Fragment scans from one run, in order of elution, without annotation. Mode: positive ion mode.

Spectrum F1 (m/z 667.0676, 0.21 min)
**high [above 30% of base peak]** 622.028
**mid [5-30%]** 540.003 623.036
**low [below 5%]** 353.950 558.010

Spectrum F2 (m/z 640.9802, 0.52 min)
**high [above 30% of base peak]** 114.103 152.057 241.013 516.781 517.984 582.018 596.713 602.041

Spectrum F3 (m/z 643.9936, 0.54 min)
**high [above 30% of base peak]** 399.797 461.857 602.024 617.819
**mid [5-30%]** 476.112 513.756 582.788 598.290 604.027

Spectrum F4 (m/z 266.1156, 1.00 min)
**high [above 30% of base peak]** 230.100 248.112
**mid [5-30%]** 97.029 98.060 109.028 116.071 126.056 128.071 144.065 164.070 182.080 194.081 212.092 231.105 249.117
**low [below 5%]** 99.066 112.077 124.075 143.055 188.092

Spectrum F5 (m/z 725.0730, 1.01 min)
**high [above 30% of base peak]** 622.031
**mid [5-30%]** 104.073 148.031 460.003 526.951 531.008 535.957 623.031 705.985
**low [below 5%]** 175.037 228.965 248.103 248.977 319.924 350.943 410.888 415.981 460.980 495.885 541.019 602.016 603.022 622.109 624.059

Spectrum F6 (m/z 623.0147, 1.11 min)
**high [above 30% of base peak]** 477.990 540.005 558.016
**mid [5-30%]** 289.944 331.953 351.960 393.971 413.976 415.971 455.987 457.982 475.993 541.011
**low [below 5%]** 287.948 373.966

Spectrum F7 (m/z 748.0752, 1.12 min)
**high [above 30% of base peak]** 127.072 129.063
**mid [5-30%]** 126.077 128.076 129.100 425.850 462.457 476.204 510.364 545.034 563.061 574.665 622.036 623.050
**low [below 5%]** 274.089 335.146

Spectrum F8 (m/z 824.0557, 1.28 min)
**high [above 30% of base peak]** 203.051
**mid [5-30%]** 183.112 200.138 204.051 245.125 475.545 540.011 553.777 644.016 645.010 688.163
**low [below 5%]** 185.037 201.138 376.875 431.152 457.465 484.940 746.035

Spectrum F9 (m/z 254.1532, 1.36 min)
**high [above 30% of base peak]** 195.112
**mid [5-30%]** 98.060 125.071 167.118 168.120 194.125 196.119 197.129
**low [below 5%]** 112.072 169.134 204.942

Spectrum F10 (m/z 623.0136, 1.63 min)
**high [above 30% of base peak]** 477.988 540.006 558.016
**mid [5-30%]** 331.953 351.958 353.955 393.971 413.977 415.972 455.987 475.994 541.008
**low [below 5%]** 269.937 287.949 289.944 311.945 373.965 395.966 457.984 478.981 559.020

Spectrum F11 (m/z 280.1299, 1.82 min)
**high [above 30% of base peak]** 161.067 198.110 216.122 262.931
**mid [5-30%]** 108.078 120.043 125.043 127.033 133.072 136.041 143.058 145.055 151.104 152.070 154.053 154.082 156.103 157.105 174.030 178.963 196.100 202.110 208.899 217.124 227.880 234.133 235.142 244.118 244.925 245.120 245.895 246.916 247.916 262.126 263.906 264.926

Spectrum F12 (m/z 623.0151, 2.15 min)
**high [above 30% of base peak]** 477.990 540.006 558.017
**mid [5-30%]** 289.941 331.953 351.959 393.971 413.977 415.973 455.989 457.984 475.994 541.009
**low [below 5%]** 290.925 291.938 311.948 333.951 352.944 353.954 395.970 478.987

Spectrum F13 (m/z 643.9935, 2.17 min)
**high [above 30% of base peak]** 175.034 245.039 448.138 469.035 483.799 524.938 587.971 602.023

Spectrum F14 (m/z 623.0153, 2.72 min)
**high [above 30% of base peak]** 477.988 540.005 558.016
**mid [5-30%]** 289.942 331.953 351.959 393.970 413.975 415.972 455.986 457.983 475.993 541.008 559.019
**low [below 5%]** 287.948 291.939 352.941 353.954

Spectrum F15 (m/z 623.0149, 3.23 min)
**high [above 30% of base peak]** 477.988 540.007 558.017
**mid [5-30%]** 289.943 290.925 331.953 351.958 393.971 395.966 413.976 415.971 455.987 457.980 475.994 541.009
**low [below 5%]** 125.991 269.935 287.947 291.939 353.954 373.966

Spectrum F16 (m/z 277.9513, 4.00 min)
**high [above 30% of base peak]** 262.934
**mid [5-30%]** 185.045 208.899 219.060 226.904 244.924 245.926 246.922 247.914 260.965 263.944
**low [below 5%]** 204.997 208.050 225.927 230.889 238.917 254.917

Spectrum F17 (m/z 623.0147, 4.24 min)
**high [above 30% of base peak]** 477.990 540.006 558.016
**mid [5-30%]** 289.944 290.927 329.958 331.952 333.947 351.958 353.956 393.970 413.977 415.974 455.985 475.993 478.991 541.010
**low [below 5%]** 125.991 287.947 291.937 349.962 373.962 457.981 559.019

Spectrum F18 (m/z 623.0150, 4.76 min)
**high [above 30% of base peak]** 477.990 540.007
**mid [5-30%]** 289.942 290.927 331.954 351.960 393.970 413.977 415.973 455.987 457.983 475.992 541.010 558.016 559.013
**low [below 5%]** 269.936 287.947 329.958 333.950 391.977 478.991

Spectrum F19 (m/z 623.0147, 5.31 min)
**high [above 30% of base peak]** 477.989 540.005 558.017
**mid [5-30%]** 269.935 289.941 331.952 351.958 393.969 413.975 415.974 455.988 457.985 475.993 541.006
**low [below 5%]** 287.945 290.926 373.965 395.964 478.986

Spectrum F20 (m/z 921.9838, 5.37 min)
**high [above 30% of base peak]** 625.740 754.388 789.992

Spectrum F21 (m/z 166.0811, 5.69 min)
**high [above 30% of base peak]** 103.054 120.081
**mid [5-30%]** 104.057 121.082 151.022
**low [below 5%]** 102.048 107.048 119.076

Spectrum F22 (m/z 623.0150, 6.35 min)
**high [above 30% of base peak]** 477.989 540.006 558.018
**mid [5-30%]** 269.936 287.947 289.943 331.953 351.961 393.971 413.976 415.972 455.985 475.992 478.993 541.009 559.020
**low [below 5%]** 349.965 457.986

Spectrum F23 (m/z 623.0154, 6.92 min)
**high [above 30% of base peak]** 477.989 540.006 558.015
**mid [5-30%]** 289.943 331.951 351.960 393.970 413.977 415.972 455.985 457.982 475.991 478.989 541.007 559.014
**low [below 5%]** 333.949

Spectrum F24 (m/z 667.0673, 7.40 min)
**high [above 30% of base peak]** 622.029
**mid [5-30%]** 477.984 537.783 540.000 623.035
**low [below 5%]** 331.957 333.935 425.817 455.983 541.024

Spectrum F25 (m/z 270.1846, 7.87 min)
**high [above 30% of base peak]** 183.148 211.143
**mid [5-30%]** 98.061 113.078 113.109 138.126 141.102 166.119 184.151 202.942 226.142 227.146 238.969 240.949 256.979 258.959
**low [below 5%]** 122.096 131.076 134.970 135.062 138.092 140.106 150.036 151.082 167.023 192.891 197.007 202.973 207.038 212.147 217.075 222.951 227.038 227.075 253.169 256.011

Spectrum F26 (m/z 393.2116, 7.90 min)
**high [above 30% of base peak]** 164.106 230.139 309.177
**mid [5-30%]** 112.087 140.106 150.090 156.067 166.125 168.100 174.007 185.050 185.164 194.118 196.098 196.130 198.109 204.143 212.124 213.080 213.125 215.147 229.155 231.140 231.171 248.149 249.109 258.126 281.114 309.137 310.176 311.201 325.152 326.181 339.192 340.187 357.203

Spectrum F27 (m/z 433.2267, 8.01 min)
**high [above 30% of base peak]** 103.123 222.150 387.194 388.183
**mid [5-30%]** 120.105 124.073 165.089 175.071 175.108 182.092 183.104 184.105 206.073 206.107 237.133 246.921 249.159 250.150 256.114 260.092 263.165 269.123 269.170 282.104 294.216 312.155 316.828 333.132 346.949 356.130 370.195 373.126 389.177 390.232 401.160 415.136

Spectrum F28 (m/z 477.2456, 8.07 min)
**high [above 30% of base peak]** 294.172 432.203
**mid [5-30%]** 111.078 136.077 138.066 150.092 156.077 162.131 168.065 189.087 191.104 192.096 201.076 218.116 219.103 221.147 231.060 233.126 242.124 245.087 248.131 260.098 265.209 266.181 276.161 295.182 306.102 334.115 339.225 353.124 383.081 386.199 396.211 430.185 433.207 459.811

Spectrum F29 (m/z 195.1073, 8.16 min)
**high [above 30% of base peak]** 98.061
**mid [5-30%]** 99.065 107.047 135.046 140.963 151.132 152.070 172.991 176.112 193.093
**low [below 5%]** 116.965 135.103 151.060 171.009 174.021 187.904

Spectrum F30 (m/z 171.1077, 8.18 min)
**high [above 30% of base peak]** 169.076
**mid [5-30%]** 115.054 116.055 142.066 168.070

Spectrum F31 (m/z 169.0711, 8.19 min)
**high [above 30% of base peak]** 107.909 115.055 142.062 151.026
**mid [5-30%]** 118.005

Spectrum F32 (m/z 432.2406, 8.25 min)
**high [above 30% of base peak]** 137.071 138.074 182.127 221.165 249.163 294.217 387.195
**mid [5-30%]** 96.995 109.103 125.073 135.075 167.079 172.081 173.059 183.129 186.078 194.118 226.081 235.078 238.993 248.106 267.003 267.172 301.085 310.111 320.950 323.148 346.177 356.197 369.918 370.861 372.157 388.186 389.214 390.163 391.188

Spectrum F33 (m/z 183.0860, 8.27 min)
**high [above 30% of base peak]** 115.054 142.066 168.067
**mid [5-30%]** 116.060 140.047 143.071 154.063 156.082 166.066 167.062 169.071 181.074
**low [below 5%]** 129.071

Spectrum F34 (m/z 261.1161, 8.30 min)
**high [above 30% of base peak]** 107.049 136.075 154.072
**mid [5-30%]** 97.070 98.990 108.051 113.036 115.077 119.049 139.076 147.041 153.066 155.080 169.133 175.048 188.109 197.121 233.127
**low [below 5%]** 96.047 97.051 112.085 113.069 114.071 132.080 137.084 142.109 152.086 156.088 160.050 164.071 187.048 197.173 198.112 243.117 245.181

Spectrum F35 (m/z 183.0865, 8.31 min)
**high [above 30% of base peak]** 115.054 116.972 141.057 168.066 179.024
**mid [5-30%]** 113.962 116.055 120.958 126.063 134.941 138.087 140.038 142.061 154.068 154.147 161.953 167.065 169.028 169.071 170.959 176.982

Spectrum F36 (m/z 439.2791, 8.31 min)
**high [above 30% of base peak]** 229.153 326.207
**mid [5-30%]** 126.054 183.148 195.143 211.143 230.157 327.205
**low [below 5%]** 113.036 154.084 185.076 208.974 256.996 259.128 291.014 311.066 324.788 328.063 355.021

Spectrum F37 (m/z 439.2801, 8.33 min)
**high [above 30% of base peak]** 229.154 326.207
**mid [5-30%]** 98.060 126.055 127.061 135.070 182.081 183.147 184.149 195.112 196.060 197.130 211.143 230.159 244.082 256.109 294.109 327.208 349.686
**low [below 5%]** 113.069 155.084 155.108 197.089 203.111 212.144 217.131 221.048 227.092 229.061 229.087 231.156 277.058 289.165 327.064 373.715 422.193

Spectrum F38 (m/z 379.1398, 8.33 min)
**high [above 30% of base peak]** 144.079 182.044 218.067
**mid [5-30%]** 96.082 123.992 124.038 126.054 128.036 137.040 138.053 166.082 172.061 182.926 200.055 207.131 212.992 213.100 217.100 229.094 262.948 265.072 271.018 277.032 290.054 292.981 295.152 308.953 309.168 311.126 317.151 325.118 329.088 333.142 334.150 361.141 363.115

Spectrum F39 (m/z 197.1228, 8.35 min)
**high [above 30% of base peak]** 154.074
**mid [5-30%]** 100.078 124.113 137.071 153.066 155.075 158.030 169.133
**low [below 5%]** 113.981 126.078 126.973 130.037 131.043 135.045 138.051 141.144 142.134 153.114 180.097 187.819

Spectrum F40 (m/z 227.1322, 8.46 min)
**high [above 30% of base peak]** 114.055 114.091 170.069 199.143
**mid [5-30%]** 100.082 115.101 116.063 119.060 125.069 126.052 136.037 136.108 137.115 138.093 141.067 148.936 153.104 153.135 154.121 157.074 166.939 169.020 169.062 171.064 181.095 181.130 182.118 183.149 184.957 185.100 194.943 200.143 210.114 212.948 224.989 225.129

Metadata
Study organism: Colostethus panamansis
Mass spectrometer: maXis
Sample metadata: medium: R2A broth; setting: ventral skin; extract: ethyl acetate
Title: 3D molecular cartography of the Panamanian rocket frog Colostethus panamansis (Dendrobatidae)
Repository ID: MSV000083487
